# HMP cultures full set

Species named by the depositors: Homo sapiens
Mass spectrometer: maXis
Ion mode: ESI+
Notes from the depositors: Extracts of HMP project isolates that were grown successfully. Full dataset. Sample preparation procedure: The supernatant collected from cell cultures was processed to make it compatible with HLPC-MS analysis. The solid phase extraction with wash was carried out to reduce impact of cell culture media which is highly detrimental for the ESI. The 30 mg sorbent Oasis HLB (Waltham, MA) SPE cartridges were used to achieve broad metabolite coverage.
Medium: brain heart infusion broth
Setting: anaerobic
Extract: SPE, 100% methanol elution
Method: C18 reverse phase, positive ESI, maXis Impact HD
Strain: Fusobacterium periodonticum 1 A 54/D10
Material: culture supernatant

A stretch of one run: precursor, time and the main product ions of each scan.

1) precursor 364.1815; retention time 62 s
strong (>30%): 86.0968 110.0728 112.0846 120.0808 130.0690 142.0997 151.0880 169.1118 214.1283 235.1062 247.1135 251.1449 278.1625 302.0936

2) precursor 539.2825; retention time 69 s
strong (>30%): 155.0812 539.2869
medium (5-30%): 127.0855 215.1371 325.1476 385.2041 521.2706
weak (<5%): 156.0823 171.0775 250.1256 326.1522 373.1750 386.2203 536.2980

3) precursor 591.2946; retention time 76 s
strong (>30%): 110.0692 239.1517 332.1454 591.2967
medium (5-30%): 116.0678 120.0798 129.1043 178.1332 223.1638 235.0904 240.1358 251.1528 431.2041 517.7670

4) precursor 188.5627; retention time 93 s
strong (>30%): 177.0549
medium (5-30%): 81.0698 87.9485 88.9325 95.0454 107.0518 126.9553 127.0518 140.9948 143.0716 144.9300 145.0583 168.0478 186.0866

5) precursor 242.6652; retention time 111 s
strong (>30%): 86.0957 197.1284
medium (5-30%): 84.0432 84.0706 113.0728 129.0640 132.1067 141.0653 155.0783 169.1331 183.1359 183.1611 195.1083 199.1890

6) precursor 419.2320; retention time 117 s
strong (>30%): 155.0778 185.1292 187.1092 197.1067 244.1315
medium (5-30%): 84.0428 86.0900 102.0561 120.0757 127.0865 227.1421 249.1382 326.1898 360.7227

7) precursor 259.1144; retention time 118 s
strong (>30%): 84.0805 259.1177
medium (5-30%): 83.0587 101.1053 116.0728 129.0999 130.1042 136.0837 145.0632 147.1156 151.0671 195.1530 231.1275 235.0897

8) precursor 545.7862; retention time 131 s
strong (>30%): 127.0857 155.0812 203.1023 260.1241 545.7849
medium (5-30%): 139.0875 204.1049 242.1137 294.1546 311.1842 366.6959 367.1908 402.2271 444.7385

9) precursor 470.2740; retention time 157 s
strong (>30%): 229.1546
medium (5-30%): 127.0863 155.0812 169.1324 230.1578 342.2030 342.7032 356.2012 390.7299 391.2280 404.7267 405.2285 410.2499
weak (<5%): 169.1093

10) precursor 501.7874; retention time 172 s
strong (>30%): 86.0964 136.0756 185.1646 213.1599 229.1547 383.2308
medium (5-30%): 120.0794 155.0822 217.1349 230.1592 245.1281 286.1769 384.2331 399.2048

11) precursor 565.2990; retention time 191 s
strong (>30%): 193.0967 221.0939 230.1158
medium (5-30%): 116.0722 133.0627 171.1478 213.0881 226.1177 227.1075 231.1212 292.1675 344.1837 391.7322 559.2855

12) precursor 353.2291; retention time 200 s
strong (>30%): 351.2126 353.2301
medium (5-30%): 129.0695 134.0326 149.1346 191.0980 193.0956 210.0921 213.1146 217.0934 219.1262 266.0822 294.1335 307.0796

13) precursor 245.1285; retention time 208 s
strong (>30%): 86.0936 103.0544 119.1068 120.0787 132.1061 145.0755 154.0657 172.1113 181.1177 190.0850 201.1346 205.1159 217.1383 221.0155

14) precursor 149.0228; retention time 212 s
strong (>30%): 149.0211
medium (5-30%): 82.0642 84.0811 121.0282 142.9911

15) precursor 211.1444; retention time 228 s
strong (>30%): 211.1456
medium (5-30%): 86.0966 88.9314 114.0932 128.9878 140.1443 183.1478
weak (<5%): 84.9572 115.0977 127.0868 132.9678 184.1564 193.1564 195.1424

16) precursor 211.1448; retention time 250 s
strong (>30%): 211.1458
medium (5-30%): 86.0955 87.0965 110.0618 127.9907 128.0920 138.1330 148.9994 154.0687 183.1566 185.1600 194.1334
weak (<5%): 116.0478 164.0912

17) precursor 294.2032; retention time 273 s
strong (>30%): 294.2061
medium (5-30%): 111.1166 118.9209 130.8894 136.9327 137.0668 154.1179 211.0987 226.1305 229.1081 238.1504 249.0570 258.1432 266.1331

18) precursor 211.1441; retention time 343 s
strong (>30%): 211.1460
medium (5-30%): 85.0974 86.0599 86.0972 114.0921 133.9680 134.9584 136.9312 154.0767 167.0815 184.1402

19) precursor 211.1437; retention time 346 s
strong (>30%): 211.1457
medium (5-30%): 86.0930 96.1313 98.0535 131.9124 138.1264 154.0760 156.8881 165.1310 166.1061
weak (<5%): 76.9698 183.1486

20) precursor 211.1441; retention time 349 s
strong (>30%): 211.1458
medium (5-30%): 86.0954 115.0936 124.9531 127.0643 128.9650 138.1194 156.1380 167.1528 183.1424 194.1219
weak (<5%): 164.9202

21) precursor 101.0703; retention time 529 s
strong (>30%): 101.0686
medium (5-30%): 98.0081

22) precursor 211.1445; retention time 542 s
strong (>30%): 211.1465
medium (5-30%): 86.0954 99.0598 134.0642 151.0877 173.0922 183.1447 197.1008
weak (<5%): 98.0575 140.1389 154.0747 193.0648

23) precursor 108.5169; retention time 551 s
strong (>30%): 79.0522 80.0465 97.0140

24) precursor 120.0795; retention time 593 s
strong (>30%): 105.0682 120.0830
medium (5-30%): 103.0502

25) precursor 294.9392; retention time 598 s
strong (>30%): 90.9758 158.9634
medium (5-30%): 97.1053 166.1214 171.1371 219.1266 226.9545 234.1218 242.2159 254.2894 258.1222 293.1158 293.1543 293.2509

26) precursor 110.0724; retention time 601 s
strong (>30%): 110.0715
weak (<5%): 96.0678 98.9508
